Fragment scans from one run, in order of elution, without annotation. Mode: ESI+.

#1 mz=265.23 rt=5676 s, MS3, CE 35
vs (70-100%): 247.2890. m (10-30%): 123.0949; 149.1486; 163.1818; 177.1867. w (0-10%): 135.0326; 149.8553; 150.8824; 191.2257; 229.2577.

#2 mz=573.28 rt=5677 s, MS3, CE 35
vs (70-100%): 291.3361; 447.2655. s (30-70%): 209.1958; 247.3782; 255.0985; 335.2278. m (10-30%): 177.1833; 265.0101; 403.2999; 555.2855.

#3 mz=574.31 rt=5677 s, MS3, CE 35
vs (70-100%): 291.2117; 447.2493. s (30-70%): 292.1837. m (10-30%): 221.1121; 247.2883; 265.0961; 335.0054; 485.1390; 529.4993; 530.3569.

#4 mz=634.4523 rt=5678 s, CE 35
vs (70-100%): 617.3867. w (0-10%): 235.1854; 291.2293; 299.0351; 335.1143; 353.0069; 491.1830; 529.3912; 573.3238; 599.0229.

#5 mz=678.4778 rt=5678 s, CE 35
vs (70-100%): 661.3862. w (0-10%): 235.2689; 265.0894; 291.2333; 335.0884; 353.2624; 379.0382; 397.2015; 535.0688; 573.5034.

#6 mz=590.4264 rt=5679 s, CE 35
vs (70-100%): 573.3107. s (30-70%): 574.3074. w (0-10%): 235.1535; 265.0390; 291.3006; 308.9258; 447.2858; 468.0778; 485.3978; 555.6680.

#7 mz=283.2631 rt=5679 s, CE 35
vs (70-100%): 265.1606. m (10-30%): 163.0533; 225.0378; 247.1449. w (0-10%): 134.9677; 149.1486; 151.1395; 185.1295; 213.1524; 239.1149.

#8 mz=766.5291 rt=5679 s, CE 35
vs (70-100%): 397.1343; 749.4463. s (30-70%): 264.9749; 299.3568; 663.6880; 736.9062. m (10-30%): 441.4778; 623.0877; 645.0649; 715.2436.

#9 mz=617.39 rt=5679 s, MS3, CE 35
vs (70-100%): 291.3157. s (30-70%): 491.2228; 529.3144; 573.4131. m (10-30%): 209.0505; 247.3036; 309.5314; 334.8946; 360.9760; 484.9973.

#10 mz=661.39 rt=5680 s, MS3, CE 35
vs (70-100%): 291.0905. s (30-70%): 335.1492; 424.9312; 555.4888; 617.7484. m (10-30%): 279.5883; 322.9180; 355.3203; 535.1415; 643.1894.

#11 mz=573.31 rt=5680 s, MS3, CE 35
vs (70-100%): 291.2560. s (30-70%): 447.3962. m (10-30%): 235.0654; 247.1668; 359.2269; 485.1245; 529.2979. w (0-10%): 252.8217; 335.2488; 403.1081.

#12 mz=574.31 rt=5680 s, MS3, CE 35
vs (70-100%): 291.3098. s (30-70%): 447.2731; 448.2108; 485.1835. m (10-30%): 176.9068; 235.2034; 292.2771; 335.1823; 336.2034; 529.2857.

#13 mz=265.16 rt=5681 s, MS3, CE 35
vs (70-100%): 247.3336. w (0-10%): 109.1082; 123.1025; 149.1458; 151.1747; 177.2068; 179.1601; 193.1392; 194.9556; 204.9087.

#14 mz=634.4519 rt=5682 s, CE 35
vs (70-100%): 617.2587. w (0-10%): 291.2233; 309.2023; 317.3353; 335.1924; 423.0922; 491.2856; 529.3883; 573.3182; 598.9569.

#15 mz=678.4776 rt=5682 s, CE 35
vs (70-100%): 661.3278. w (0-10%): 221.1321; 291.3195; 379.0418; 467.1642; 507.3184; 529.4861; 535.2192; 573.1181; 642.9681.

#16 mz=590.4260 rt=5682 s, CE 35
vs (70-100%): 573.2912. s (30-70%): 574.2685. w (0-10%): 291.1711; 335.2079; 378.8398; 447.1528; 448.2881; 467.0799; 485.3433; 554.9684.

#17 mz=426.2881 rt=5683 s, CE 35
vs (70-100%): 408.1069. m (10-30%): 281.3285; 332.1534; 366.2351; 377.2134; 395.2504; 409.2203. w (0-10%): 261.2753; 372.3329; 379.6934.

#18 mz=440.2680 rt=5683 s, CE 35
vs (70-100%): 399.2317; 422.1177. s (30-70%): 211.2175; 225.2076; 339.3987; 353.4236; 387.1426; 395.0050; 405.4719; 423.4278.

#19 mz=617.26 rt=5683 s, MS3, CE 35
vs (70-100%): 291.3217. s (30-70%): 335.0859; 491.1445; 529.2925; 573.3581. m (10-30%): 209.0456; 247.1242; 265.1421; 279.3886; 459.4703.

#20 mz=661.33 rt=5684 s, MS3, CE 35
vs (70-100%): 291.2782; 335.2196; 336.2698; 535.4186. s (30-70%): 237.3416; 245.3797; 247.1714; 309.0986; 353.1031; 617.2228.

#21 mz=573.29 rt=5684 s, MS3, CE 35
vs (70-100%): 291.2813. s (30-70%): 447.2902. m (10-30%): 247.2978; 335.1835; 359.0009; 485.3023; 529.3196. w (0-10%): 209.0338; 235.1251; 317.0684.

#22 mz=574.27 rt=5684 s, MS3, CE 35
vs (70-100%): 291.1931. s (30-70%): 447.1559; 529.3267. m (10-30%): 235.1007; 247.1032; 279.1715; 292.2913; 335.0382; 359.0770; 485.2737.

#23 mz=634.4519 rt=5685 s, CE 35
vs (70-100%): 618.3340. m (10-30%): 617.4482. w (0-10%): 335.1583; 363.7214; 491.2192; 492.2459; 529.4517; 530.2586; 574.1157; 589.6335.

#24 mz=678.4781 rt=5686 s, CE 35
vs (70-100%): 661.3792. w (0-10%): 291.1687; 334.9246; 429.4224; 431.5082; 513.5125; 535.3333; 586.0361; 599.1142; 633.4592.

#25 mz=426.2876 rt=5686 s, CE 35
vs (70-100%): 408.1856. m (10-30%): 339.3039; 354.1314; 366.4219; 391.3127. w (0-10%): 332.3426; 357.2084; 372.8555; 394.1915; 395.4014.

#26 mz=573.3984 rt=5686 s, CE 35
vs (70-100%): 291.2694. s (30-70%): 447.2712; 555.2347. m (10-30%): 235.1594; 253.0718; 334.9641; 359.0706; 403.3466; 485.2689; 529.3882.

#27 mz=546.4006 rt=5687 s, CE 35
vs (70-100%): 529.2379. w (0-10%): 291.1643; 335.2355; 403.2307; 440.3592; 497.0218; 511.0170.

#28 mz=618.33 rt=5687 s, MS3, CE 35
vs (70-100%): 279.1185; 335.4207. s (30-70%): 318.4423; 486.1518; 491.2689. m (10-30%): 222.0615; 281.9937; 291.3997; 386.9299; 529.3058.

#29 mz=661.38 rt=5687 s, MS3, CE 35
vs (70-100%): 335.2254; 469.0369. s (30-70%): 247.1735; 309.4229; 449.4099; 573.3166; 617.6662. m (10-30%): 217.1029; 255.0848; 369.3099.

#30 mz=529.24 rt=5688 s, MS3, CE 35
vs (70-100%): 403.1733. s (30-70%): 291.2702; 335.2201. m (10-30%): 209.0256; 235.2834; 247.3112; 279.0632; 315.2285; 317.3354; 441.3571.

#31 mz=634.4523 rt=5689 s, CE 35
vs (70-100%): 618.3382. s (30-70%): 617.3354. w (0-10%): 220.9222; 291.2647; 292.3224; 335.1582; 424.0713; 492.2427; 529.4871; 574.2253.

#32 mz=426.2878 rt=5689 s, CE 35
vs (70-100%): 408.3868. m (10-30%): 331.8021; 339.3003; 354.4156; 380.0757; 390.3843; 391.2688. w (0-10%): 123.0015; 349.2774; 409.2314.

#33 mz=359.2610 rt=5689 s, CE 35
vs (70-100%): 341.3612. w (0-10%): 132.8871; 233.1205; 315.2603; 323.2896.

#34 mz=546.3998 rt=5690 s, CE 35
vs (70-100%): 529.4633. s (30-70%): 528.8555. w (0-10%): 291.2136; 335.1710; 403.2356; 441.3292; 511.4375.

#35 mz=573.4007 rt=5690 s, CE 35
vs (70-100%): 291.3468; 447.3158. s (30-70%): 221.7456; 235.1555; 555.8073. m (10-30%): 490.3268; 524.6219; 537.1306; 538.0690; 564.3190.

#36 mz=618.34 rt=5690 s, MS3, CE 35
vs (70-100%): 266.1975; 318.1451; 530.3895; 560.0900. s (30-70%): 247.5007; 253.1992; 258.3471; 336.3144; 368.3224; 441.2385.

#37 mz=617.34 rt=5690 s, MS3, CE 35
vs (70-100%): 243.1011. s (30-70%): 598.9122. m (10-30%): 208.9206; 574.0788.

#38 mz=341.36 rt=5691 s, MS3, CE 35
vs (70-100%): 233.1612; 251.3211. s (30-70%): 159.1507; 247.3958. m (10-30%): 109.0334; 121.1103; 172.9465; 186.9459; 283.4155; 323.3228.

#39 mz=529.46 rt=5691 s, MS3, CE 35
vs (70-100%): 403.1982. s (30-70%): 291.2919; 315.2435; 335.1021. m (10-30%): 209.0634; 317.1849. w (0-10%): 165.1025; 247.2915; 297.2865; 485.0302.

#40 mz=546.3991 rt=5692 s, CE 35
vs (70-100%): 529.3234. w (0-10%): 264.8693; 290.8381; 335.1091; 359.1863; 403.1564; 456.1373; 499.9881; 518.8859.

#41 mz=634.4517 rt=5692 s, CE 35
vs (70-100%): 618.3695. s (30-70%): 617.4111. w (0-10%): 292.1773; 299.0062; 336.0730; 353.0156; 379.6791; 530.3932; 574.4040; 599.0370.

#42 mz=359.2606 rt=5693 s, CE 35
vs (70-100%): 341.3390. s (30-70%): 251.2555. m (10-30%): 265.1709. w (0-10%): 191.1303; 233.2072; 244.8913; 313.1834; 315.2005; 323.1776; 342.4166.

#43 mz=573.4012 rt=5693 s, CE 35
vs (70-100%): 291.2804. s (30-70%): 447.2183. m (10-30%): 297.1073; 335.1973; 485.2053; 520.8091; 527.1988; 554.9034; 555.7451; 556.6261.

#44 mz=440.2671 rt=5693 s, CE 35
vs (70-100%): 421.9891. m (10-30%): 272.2185; 281.0726; 353.3469; 381.1147; 384.1994; 386.9261; 404.4868; 405.2244; 423.0274.

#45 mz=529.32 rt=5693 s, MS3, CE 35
vs (70-100%): 403.2817. s (30-70%): 291.2346. m (10-30%): 191.0235; 221.0510; 247.3152; 279.2171; 314.9550; 335.0070; 359.2786. w (0-10%): 297.1022.

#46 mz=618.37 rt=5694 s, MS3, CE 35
vs (70-100%): 291.2758; 300.2498; 492.3300. s (30-70%): 192.8683; 292.3318; 380.8576; 405.3708; 423.2241; 530.2452; 600.2871.

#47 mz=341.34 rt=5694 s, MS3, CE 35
vs (70-100%): 233.1973; 251.2587. s (30-70%): 187.1682; 247.1568; 323.2720. m (10-30%): 121.0690; 135.0880; 158.9610; 172.9363; 285.1751.

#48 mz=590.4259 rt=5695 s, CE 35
vs (70-100%): 573.4144. w (0-10%): 255.0871; 291.2009; 335.1310; 378.9185; 447.3132; 466.8784; 485.4129; 529.3625; 572.7606.

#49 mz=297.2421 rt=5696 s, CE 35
vs (70-100%): 279.1373. m (10-30%): 239.1981. w (0-10%): 139.0486; 193.0668; 197.1207; 211.0419; 221.1578; 225.2423; 237.2046; 279.9078.

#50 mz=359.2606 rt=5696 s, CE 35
vs (70-100%): 341.2662. m (10-30%): 251.3107. w (0-10%): 132.8571; 150.8892; 204.9980; 233.2018; 247.2328; 267.1343; 315.1899; 323.3518.

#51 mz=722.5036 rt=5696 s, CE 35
vs (70-100%): 705.2395. w (0-10%): 221.0430; 223.1577; 247.3015; 291.2972; 557.5825; 579.3698; 594.5557; 613.9219; 661.3892.

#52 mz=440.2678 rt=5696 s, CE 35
vs (70-100%): 422.2010. s (30-70%): 423.0723. m (10-30%): 263.1607; 265.2845; 267.1816; 287.9524; 339.2302; 381.1726; 399.2551; 404.7571.

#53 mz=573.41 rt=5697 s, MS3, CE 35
vs (70-100%): 291.3310; 447.2935. s (30-70%): 335.0721; 485.3133; 529.3051. m (10-30%): 235.1008; 247.2297; 255.0666; 279.0740; 359.2566.

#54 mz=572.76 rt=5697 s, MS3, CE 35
vs (70-100%): 291.3389. s (30-70%): 323.2734; 361.4059. m (10-30%): 305.2747; 309.3883; 334.8631; 378.7845; 516.1396; 529.5228. w (0-10%): 222.3409.

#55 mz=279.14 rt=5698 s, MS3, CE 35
vs (70-100%): 221.1259. s (30-70%): 237.2668; 243.3300; 261.1672. m (10-30%): 95.0509; 183.1042; 203.1629. w (0-10%): 109.1310; 135.2518; 175.2843.

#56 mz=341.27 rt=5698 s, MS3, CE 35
vs (70-100%): 233.2269; 251.3098. s (30-70%): 173.0285; 247.2840; 323.2406. m (10-30%): 92.0800; 121.2733; 145.0180; 149.2357; 159.0565.

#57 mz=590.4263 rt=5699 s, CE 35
vs (70-100%): 573.2756. w (0-10%): 265.0334; 291.2407; 335.0826; 447.2576; 467.1743; 485.4318; 555.0253.

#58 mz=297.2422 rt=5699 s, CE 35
vs (70-100%): 279.2328. m (10-30%): 239.1661. w (0-10%): 138.9429; 153.0408; 197.0733; 203.1945; 221.2565; 236.9825; 251.2631; 261.2641.

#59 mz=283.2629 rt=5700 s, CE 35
vs (70-100%): 265.1636. s (30-70%): 247.2239. w (0-10%): 135.1023; 151.1721; 162.9605; 165.0789; 177.1684; 185.2112; 213.1971; 225.0811.

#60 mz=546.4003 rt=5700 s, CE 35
vs (70-100%): 529.3397; 530.3718. w (0-10%): 265.1727; 291.2964; 335.2061; 336.1109; 403.1989; 422.2213; 511.3971; 528.7341.

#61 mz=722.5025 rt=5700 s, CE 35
vs (70-100%): 705.3761. m (10-30%): 265.0076. w (0-10%): 220.9435; 299.2063; 317.0277; 397.1068; 491.3076; 542.3495; 579.3383; 687.4044.

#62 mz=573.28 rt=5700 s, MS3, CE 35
vs (70-100%): 291.2416. s (30-70%): 447.2602. m (10-30%): 235.2323; 255.0261; 317.0784; 335.1326; 359.2467; 485.2975; 529.3320. w (0-10%): 265.0433.

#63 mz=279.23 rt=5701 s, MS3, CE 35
vs (70-100%): 221.2476. s (30-70%): 203.2976; 237.3412; 261.2024. m (10-30%): 96.8448; 133.0927; 183.1463; 191.0154; 243.1545. w (0-10%): 123.0075.

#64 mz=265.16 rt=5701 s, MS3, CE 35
vs (70-100%): 247.2651. w (0-10%): 96.9763; 120.9553; 135.1136; 137.2414; 148.9825; 165.0698; 177.1666; 179.1334; 191.1533.

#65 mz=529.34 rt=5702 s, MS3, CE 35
vs (70-100%): 403.2726. s (30-70%): 291.1841; 335.2256. m (10-30%): 297.0263; 510.8953. w (0-10%): 247.1829; 315.0571; 379.1808; 441.3489; 485.3480.

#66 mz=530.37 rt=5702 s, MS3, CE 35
vs (70-100%): 404.2900. s (30-70%): 336.2711; 403.2645. m (10-30%): 176.9930; 209.0241; 247.3427; 291.2289; 292.3312; 315.2135; 335.1449.

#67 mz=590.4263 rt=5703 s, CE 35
vs (70-100%): 573.2813. w (0-10%): 291.3304; 335.2164; 379.0740; 447.1938; 485.2574; 529.3900; 555.1334.

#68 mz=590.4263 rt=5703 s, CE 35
vs (70-100%): 573.3002. s (30-70%): 574.3300. w (0-10%): 235.1407; 265.1850; 291.2005; 335.3149; 447.2263; 485.3207; 530.2853.

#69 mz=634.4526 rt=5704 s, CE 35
vs (70-100%): 617.2769. m (10-30%): 335.2659. w (0-10%): 278.9497; 299.1630; 309.1224; 572.0193; 573.3845; 585.1107; 598.7839; 617.9485.

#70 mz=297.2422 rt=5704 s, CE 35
vs (70-100%): 279.2302. w (0-10%): 138.9492; 157.0699; 161.1789; 196.9919; 221.2548; 225.1918; 239.2281; 255.0475; 260.9134.

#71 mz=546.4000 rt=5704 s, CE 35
vs (70-100%): 529.2863; 530.3620. w (0-10%): 291.0847; 335.0985; 336.3304; 403.2732; 404.3455; 423.1348; 441.4061; 511.9836.

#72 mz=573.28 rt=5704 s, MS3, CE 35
vs (70-100%): 291.2321. s (30-70%): 335.1929; 447.1511. m (10-30%): 177.1106; 279.4012; 297.0945; 317.0292; 402.9667. w (0-10%): 272.8953; 359.2519.

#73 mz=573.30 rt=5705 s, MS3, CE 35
vs (70-100%): 291.1759. s (30-70%): 430.4917; 447.3897; 469.6135. m (10-30%): 211.0984; 323.3688; 335.1342; 361.2366; 446.7582; 529.2849.

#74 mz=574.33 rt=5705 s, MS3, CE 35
vs (70-100%): 291.2710; 447.4751. s (30-70%): 292.3336; 335.2759. m (10-30%): 191.2095; 221.1860; 235.0537; 359.3156; 485.1699; 529.1754.

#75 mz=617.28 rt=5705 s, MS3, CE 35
vs (70-100%): 291.4200; 491.2358. s (30-70%): 221.0652; 235.2177; 397.4310; 403.4391; 529.2982; 573.0689. m (10-30%): 299.4954; 335.1343.

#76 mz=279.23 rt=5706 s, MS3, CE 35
vs (70-100%): 221.1833; 261.1982. s (30-70%): 183.1648. m (10-30%): 94.9864; 97.0284; 146.9519; 169.0273; 203.2208; 237.2012; 243.2673.

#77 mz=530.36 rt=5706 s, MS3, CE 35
vs (70-100%): 292.1183; 442.1589. s (30-70%): 235.1099; 236.1491; 278.9154; 316.0486; 335.0113; 336.3102; 403.2274; 404.2652.

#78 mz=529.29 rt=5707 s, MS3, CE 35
vs (70-100%): 403.2726. s (30-70%): 291.2583; 335.1753. m (10-30%): 177.1085; 209.0582; 315.1336; 317.2826; 441.3660; 485.2247. w (0-10%): 221.0512.

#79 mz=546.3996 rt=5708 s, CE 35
vs (70-100%): 529.2783; 530.3436. w (0-10%): 335.1440; 404.3532; 485.4870; 486.4347.

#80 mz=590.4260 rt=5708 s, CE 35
vs (70-100%): 573.3014. s (30-70%): 574.3674. w (0-10%): 291.2252; 334.7726; 447.2277; 485.4228.

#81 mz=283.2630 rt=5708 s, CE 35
vs (70-100%): 265.2965. s (30-70%): 247.2216. m (10-30%): 100.9715; 213.0798. w (0-10%): 149.0082; 163.1040; 199.1460; 209.0765; 225.1198; 227.1524.

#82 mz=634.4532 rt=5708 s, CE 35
vs (70-100%): 617.3801. w (0-10%): 235.0830; 291.2829; 297.1800; 420.8786; 491.2195; 529.1884; 567.4457; 599.1843; 616.6251.

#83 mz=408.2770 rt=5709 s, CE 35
vs (70-100%): 390.1893. s (30-70%): 359.3871; 391.2744. m (10-30%): 180.1544; 259.0668; 343.2078; 355.3073; 366.3720; 367.2887; 372.6588.

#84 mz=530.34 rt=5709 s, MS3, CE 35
vs (70-100%): 403.1863; 404.2789. s (30-70%): 165.1029; 291.3828; 335.1191; 336.0261. m (10-30%): 235.3034; 265.1713; 292.2325; 486.0549.

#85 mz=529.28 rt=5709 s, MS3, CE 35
vs (70-100%): 403.2487. s (30-70%): 291.1946. m (10-30%): 315.2551. w (0-10%): 167.0058; 209.2097; 271.1053; 289.4182; 334.5917; 335.4047; 485.2863.

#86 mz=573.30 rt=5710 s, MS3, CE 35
vs (70-100%): 291.2400; 447.1031. s (30-70%): 235.2435; 255.2377; 335.3214; 485.3540. m (10-30%): 176.7572; 334.7183; 363.2578; 529.5229.

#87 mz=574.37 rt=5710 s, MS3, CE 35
vs (70-100%): 447.3268. s (30-70%): 291.2283; 292.3259; 335.0801; 336.1049; 448.2911. m (10-30%): 216.9250; 248.3359; 332.5174; 529.2012.

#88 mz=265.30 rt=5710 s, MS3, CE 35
vs (70-100%): 247.2397. m (10-30%): 95.0149; 151.0102; 164.9852. w (0-10%): 80.8895; 108.9087; 123.1829; 149.1806; 163.1333; 177.3690.

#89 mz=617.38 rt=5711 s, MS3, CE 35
vs (70-100%): 289.3295; 335.1564; 465.4893; 491.3356; 573.2355. s (30-70%): 219.2708; 239.1971; 290.9806; 309.1708; 529.4705.

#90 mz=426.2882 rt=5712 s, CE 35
vs (70-100%): 408.2848. s (30-70%): 281.1239; 409.2069. m (10-30%): 133.0463; 332.3985; 354.4205; 372.8499; 390.9330; 394.4128; 405.8024.

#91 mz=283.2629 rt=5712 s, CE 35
vs (70-100%): 265.1815. s (30-70%): 247.2870. w (0-10%): 135.0723; 149.0437; 177.2267; 185.1106; 205.1252; 213.1267; 224.9981; 227.0766.

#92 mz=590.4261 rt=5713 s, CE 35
vs (70-100%): 573.3130. s (30-70%): 574.3129. w (0-10%): 291.1915; 335.1748; 378.9023; 447.2448; 449.4423; 485.1603.

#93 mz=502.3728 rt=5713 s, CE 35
vs (70-100%): 485.2259. w (0-10%): 359.1884.

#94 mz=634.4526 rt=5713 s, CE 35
vs (70-100%): 617.2834. w (0-10%): 221.1318; 291.2056; 297.2531; 335.0954; 423.1128; 491.2781; 510.9493; 529.4285; 598.9861.

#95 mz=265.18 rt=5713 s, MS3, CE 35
vs (70-100%): 247.1784. w (0-10%): 82.8274; 95.1631; 149.2764; 151.0845; 163.2269; 177.3013; 178.9527; 191.1396; 206.8743.

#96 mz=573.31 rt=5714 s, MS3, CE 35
vs (70-100%): 291.1845. s (30-70%): 335.2220; 447.3057. m (10-30%): 220.8129; 247.4456; 315.2933; 359.3428; 485.3790; 529.1900. w (0-10%): 323.2197.

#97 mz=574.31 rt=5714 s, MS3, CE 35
vs (70-100%): 291.2055. s (30-70%): 292.2088; 334.9983; 447.2906; 529.3265. m (10-30%): 247.2126; 290.2211; 359.2194; 448.1005; 485.2538.

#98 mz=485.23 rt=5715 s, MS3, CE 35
vs (70-100%): 359.1832. s (30-70%): 291.1369. m (10-30%): 165.0847; 209.1436; 335.2865. w (0-10%): 173.0405; 176.9852; 190.9488; 271.2236; 323.0835.

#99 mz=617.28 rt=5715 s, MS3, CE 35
vs (70-100%): 291.4610; 335.2626; 598.5820. s (30-70%): 224.0607; 235.2340; 398.5552; 507.1528; 573.4307. m (10-30%): 191.0860; 379.1544.

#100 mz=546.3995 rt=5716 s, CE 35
vs (70-100%): 529.2856. w (0-10%): 291.1647; 335.2338; 403.2097; 422.9373; 441.1353.

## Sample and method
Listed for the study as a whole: food metagenome, blank sample
Instrument: LTQ-FT (Thermo Fisher Scientific)
Run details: food: Yogurt; organism: food metagenome
Project: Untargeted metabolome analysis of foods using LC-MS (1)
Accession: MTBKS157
